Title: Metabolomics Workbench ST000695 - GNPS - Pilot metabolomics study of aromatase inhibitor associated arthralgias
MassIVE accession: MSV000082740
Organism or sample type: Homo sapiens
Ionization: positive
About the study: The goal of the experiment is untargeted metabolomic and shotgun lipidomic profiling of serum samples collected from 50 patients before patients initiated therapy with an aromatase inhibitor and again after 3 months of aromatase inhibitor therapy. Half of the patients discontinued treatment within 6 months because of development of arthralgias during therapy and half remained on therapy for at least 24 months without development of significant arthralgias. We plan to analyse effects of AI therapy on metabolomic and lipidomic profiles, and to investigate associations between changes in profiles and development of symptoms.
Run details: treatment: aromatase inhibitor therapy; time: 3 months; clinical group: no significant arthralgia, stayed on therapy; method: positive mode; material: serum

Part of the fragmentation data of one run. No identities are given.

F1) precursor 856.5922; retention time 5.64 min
856.583 = 999
839.573 = 39
825.518 = 51
798.566 = 124
796.475 = 38
673.454 = 35
579.529 = 340
578.516 = 107
577.513 = 112
239.177 = 21
184.071 = 83
59.064 = 40

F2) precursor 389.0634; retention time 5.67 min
389.066 = 72
371.054 = 190
195.036 = 999
116.968 = 265

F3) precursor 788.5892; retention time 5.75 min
788.587 = 189
730.534 = 999
184.074 = 158

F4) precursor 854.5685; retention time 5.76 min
854.565 = 999
837.544 = 13
577.516 = 104
184.074 = 147

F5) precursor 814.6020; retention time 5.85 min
814.600 = 225
756.552 = 999
184.074 = 134

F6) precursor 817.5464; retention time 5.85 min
817.538 = 999
800.511 = 33
759.560 = 213
758.555 = 36
744.454 = 144
688.390 = 39
632.328 = 20
235.168 = 27
219.174 = 423
184.074 = 43
179.106 = 88

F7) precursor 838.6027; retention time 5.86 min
838.601 = 147
780.551 = 999
184.073 = 127

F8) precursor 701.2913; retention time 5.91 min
184.073 = 999
124.995 = 136

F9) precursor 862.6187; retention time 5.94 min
862.619 = 766
844.608 = 999
804.552 = 113
802.540 = 55
682.560 = 42
538.514 = 138
520.505 = 900
502.497 = 140
264.268 = 281

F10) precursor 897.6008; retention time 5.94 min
897.596 = 185
703.572 = 999
184.073 = 187

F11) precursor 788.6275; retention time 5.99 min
788.620 = 999
780.551 = 33
770.616 = 10
730.534 = 71
647.497 = 91
184.073 = 224

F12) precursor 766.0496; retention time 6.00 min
766.055 = 266
758.555 = 495
757.555 = 835
756.548 = 624
745.559 = 87
732.533 = 63
731.535 = 132
730.533 = 120
726.538 = 53
725.554 = 815
708.534 = 116
707.536 = 987
707.456 = 166
706.535 = 124
703.569 = 662
666.480 = 246
645.510 = 55
645.488 = 159
624.495 = 47
583.461 = 121
542.488 = 142
185.078 = 128
184.072 = 999

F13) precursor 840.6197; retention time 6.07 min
840.613 = 202
782.565 = 999
184.073 = 120

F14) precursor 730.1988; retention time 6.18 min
185.077 = 79
184.074 = 999

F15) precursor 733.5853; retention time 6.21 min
731.196 = 64
185.076 = 314
184.073 = 999

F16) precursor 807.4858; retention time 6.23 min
804.976 = 161
185.076 = 376
184.073 = 999
125.000 = 65

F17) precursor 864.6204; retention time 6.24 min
864.618 = 136
806.565 = 999
184.073 = 101

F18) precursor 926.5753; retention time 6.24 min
926.575 = 226
732.549 = 999
184.073 = 102

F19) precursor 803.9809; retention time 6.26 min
784.573 = 242
783.568 = 940
782.565 = 999
185.076 = 49
184.073 = 588

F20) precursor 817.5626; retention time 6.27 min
784.568 = 61
783.559 = 52
759.567 = 999
758.562 = 78
184.072 = 212

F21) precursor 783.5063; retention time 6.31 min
781.050 = 149
185.075 = 402
184.072 = 999
125.000 = 72

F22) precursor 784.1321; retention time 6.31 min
185.076 = 226
184.073 = 999

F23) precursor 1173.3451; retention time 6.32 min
806.560 = 162
783.564 = 121
782.562 = 999
758.562 = 180
184.072 = 70

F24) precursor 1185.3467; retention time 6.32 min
830.545 = 159
808.570 = 45
807.577 = 139
806.561 = 510
805.538 = 138
804.577 = 66
804.539 = 230
796.609 = 42
795.594 = 48
784.582 = 43
783.592 = 72
783.553 = 119
782.563 = 999
759.580 = 41
759.554 = 44
758.570 = 106
758.546 = 81
184.072 = 120

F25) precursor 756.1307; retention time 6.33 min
754.160 = 95
733.567 = 101
185.078 = 76
184.073 = 999

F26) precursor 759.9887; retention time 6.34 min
757.129 = 58
185.075 = 350
184.072 = 999
125.000 = 79

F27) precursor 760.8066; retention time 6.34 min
758.129 = 124
186.077 = 305
185.075 = 563
184.072 = 999
125.000 = 61

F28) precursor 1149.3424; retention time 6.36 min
783.567 = 57
782.564 = 486
759.567 = 121
758.564 = 999
184.072 = 75

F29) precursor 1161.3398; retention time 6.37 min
1161.335 = 53
806.566 = 108
783.567 = 114
782.562 = 999
781.550 = 44
780.543 = 53
759.563 = 99
758.562 = 766
184.073 = 96

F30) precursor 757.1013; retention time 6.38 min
754.544 = 46
754.511 = 69
185.077 = 115
184.072 = 999

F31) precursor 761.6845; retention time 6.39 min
759.128 = 56
187.080 = 48
186.077 = 329
185.076 = 449
184.073 = 999

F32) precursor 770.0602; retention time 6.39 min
770.054 = 119
760.567 = 43
759.569 = 432
758.565 = 586
752.552 = 86
722.475 = 74
721.474 = 110
598.486 = 71
597.486 = 81
581.538 = 259
580.533 = 999
579.532 = 215
184.072 = 349

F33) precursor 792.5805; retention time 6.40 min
792.584 = 904
785.580 = 46
784.575 = 69
783.568 = 71
782.564 = 49
759.568 = 808
758.565 = 999
184.073 = 643

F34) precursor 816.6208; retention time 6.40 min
816.611 = 197
808.579 = 84
758.565 = 999
184.073 = 161

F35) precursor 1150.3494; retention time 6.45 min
785.582 = 49
784.580 = 468
783.569 = 75
782.564 = 86
760.571 = 48
759.569 = 240
758.565 = 999
184.072 = 89

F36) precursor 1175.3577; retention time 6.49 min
1175.341 = 66
809.583 = 131
808.579 = 698
806.563 = 45
786.587 = 48
785.585 = 185
784.580 = 999
783.566 = 97
782.564 = 221
759.569 = 155
758.565 = 682
747.567 = 50
746.565 = 48
184.073 = 146

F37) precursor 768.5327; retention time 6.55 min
760.572 = 96
759.568 = 123
758.562 = 55
627.523 = 999
626.516 = 169
625.516 = 82
579.531 = 368
340.292 = 46
186.076 = 45
185.075 = 116
184.073 = 680

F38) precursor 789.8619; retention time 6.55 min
786.585 = 62
785.572 = 96
784.578 = 140
772.576 = 69
766.576 = 46
760.573 = 80
759.564 = 121
758.566 = 63
731.598 = 548
649.516 = 205
187.081 = 79
186.076 = 257
185.075 = 209
184.073 = 999

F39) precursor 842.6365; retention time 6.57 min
842.633 = 153
784.581 = 999
184.073 = 115

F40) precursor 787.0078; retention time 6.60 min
784.578 = 135
772.582 = 120
186.078 = 101
185.076 = 260
184.073 = 999

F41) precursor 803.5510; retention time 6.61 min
803.559 = 999
800.969 = 17
797.583 = 24
797.556 = 15
796.589 = 24
795.023 = 17
793.575 = 14
787.598 = 31
786.600 = 48
785.588 = 46
784.581 = 196
782.567 = 75
781.547 = 20
772.581 = 39
767.590 = 21
763.468 = 44
758.565 = 41
675.430 = 36
662.421 = 14
650.439 = 24
601.519 = 36
528.344 = 71
504.341 = 34
503.294 = 18
502.327 = 34
478.323 = 77
185.075 = 17
184.073 = 157

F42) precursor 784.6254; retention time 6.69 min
782.061 = 162
184.072 = 999
125.000 = 72

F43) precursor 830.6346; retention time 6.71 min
830.632 = 202
772.580 = 999
771.484 = 58
184.072 = 141

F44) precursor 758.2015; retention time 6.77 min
185.076 = 56
184.073 = 999

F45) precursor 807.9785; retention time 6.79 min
763.591 = 130
762.584 = 294
761.583 = 346
760.579 = 200
185.076 = 65
184.072 = 999

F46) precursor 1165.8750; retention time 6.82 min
811.600 = 235
810.598 = 409
761.586 = 455
760.580 = 999
184.073 = 92

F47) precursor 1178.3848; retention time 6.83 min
836.601 = 182
835.596 = 482
834.595 = 447
762.585 = 219
761.582 = 836
760.579 = 999
184.073 = 133

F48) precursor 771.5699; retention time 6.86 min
763.592 = 58
762.585 = 51
761.582 = 85
760.576 = 570
723.487 = 71
599.494 = 55
185.076 = 143
184.073 = 999

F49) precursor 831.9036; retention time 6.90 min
812.603 = 129
811.597 = 999
810.595 = 978
184.073 = 445

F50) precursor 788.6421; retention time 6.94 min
786.068 = 110
186.077 = 231
185.076 = 525
184.073 = 999
125.000 = 45

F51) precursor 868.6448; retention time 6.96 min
868.649 = 153
810.596 = 999
184.073 = 105
